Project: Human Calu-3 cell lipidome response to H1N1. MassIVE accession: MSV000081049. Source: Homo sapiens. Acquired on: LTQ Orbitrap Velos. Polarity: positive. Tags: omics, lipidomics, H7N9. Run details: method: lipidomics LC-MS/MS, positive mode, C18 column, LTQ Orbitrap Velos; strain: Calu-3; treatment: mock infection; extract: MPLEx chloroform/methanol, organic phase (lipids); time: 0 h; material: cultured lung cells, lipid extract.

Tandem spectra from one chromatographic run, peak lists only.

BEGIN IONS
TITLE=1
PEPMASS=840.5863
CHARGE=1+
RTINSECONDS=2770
806.751 100
797.649 85
775.684 60
601.613 47
784.714 46
600.518 45
693.544 43
656.683 41
258.015 37
781.978 34
217.140 33
721.649 29
687.535 28
809.557 27
END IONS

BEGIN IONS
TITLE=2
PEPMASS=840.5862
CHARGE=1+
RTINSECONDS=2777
822.684 100
655.395 79
258.155 71
823.578 57
808.432 49
739.522 48
781.773 47
404.258 35
493.432 35
595.568 31
184.096 30
491.763 29
583.493 29
600.387 28
END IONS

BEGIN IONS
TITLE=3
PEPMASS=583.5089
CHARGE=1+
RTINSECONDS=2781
279.307 100
491.467 82
565.547 62
285.283 22
267.285 19
509.580 13
277.321 12
547.578 11
203.261 10
297.243 9
566.333 9
463.532 9
299.230 8
187.063 8
END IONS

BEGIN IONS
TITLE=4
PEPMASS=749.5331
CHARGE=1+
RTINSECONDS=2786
184.006 100
577.534 74
564.526 73
731.586 42
185.005 23
651.583 21
732.441 21
391.266 15
390.405 14
364.281 14
691.500 14
393.311 10
625.675 9
392.248 8
END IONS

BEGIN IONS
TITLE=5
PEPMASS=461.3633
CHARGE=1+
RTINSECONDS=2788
289.083 100
303.078 94
141.062 55
155.086 46
321.225 19
307.115 19
99.088 17
85.118 12
148.931 5
113.021 5
303.694 2
END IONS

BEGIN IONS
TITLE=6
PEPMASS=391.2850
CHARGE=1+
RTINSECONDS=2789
373.294 100
291.318 31
349.115 31
195.125 31
313.211 27
267.149 23
242.124 21
89.038 21
186.966 15
279.111 14
265.057 13
331.131 12
95.063 12
111.148 12
END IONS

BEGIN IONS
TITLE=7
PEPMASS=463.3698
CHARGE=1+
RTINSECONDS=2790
149.023 100
150.027 54
151.028 23
136.972 7
157.028 7
276.339 6
236.112 6
201.907 6
101.875 6
187.776 5
367.833 5
END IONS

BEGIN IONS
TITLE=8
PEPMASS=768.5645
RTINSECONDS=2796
184.051 100
627.475 47
709.639 30
670.562 26
727.319 16
741.259 16
585.569 13
751.732 11
361.415 11
711.385 11
257.052 11
588.552 10
528.475 9
625.756 9
END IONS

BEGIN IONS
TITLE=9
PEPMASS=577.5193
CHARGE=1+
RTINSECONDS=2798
577.524 100
265.200 25
239.168 13
321.263 11
503.504 6
247.160 5
165.142 2
266.194 2
123.081 2
151.172 2
135.094 2
221.263 1
137.154 1
240.304 1
END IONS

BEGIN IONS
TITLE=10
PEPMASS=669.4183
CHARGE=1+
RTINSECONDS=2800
553.061 100
620.309 96
488.356 92
410.334 83
221.220 78
576.455 76
623.374 61
414.959 50
407.114 48
651.389 41
492.450 30
571.373 18
END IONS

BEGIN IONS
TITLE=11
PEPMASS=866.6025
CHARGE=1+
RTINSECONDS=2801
849.514 100
807.539 55
648.308 47
649.539 46
793.671 40
655.410 38
780.861 28
440.325 25
808.267 25
610.797 24
684.535 24
341.333 23
627.742 22
682.839 21
END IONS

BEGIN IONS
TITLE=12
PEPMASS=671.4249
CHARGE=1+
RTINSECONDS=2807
612.309 100
654.406 57
613.459 56
652.660 28
611.507 28
636.661 26
653.474 23
471.389 23
388.130 15
484.570 14
324.277 14
635.548 14
499.360 14
537.340 13
END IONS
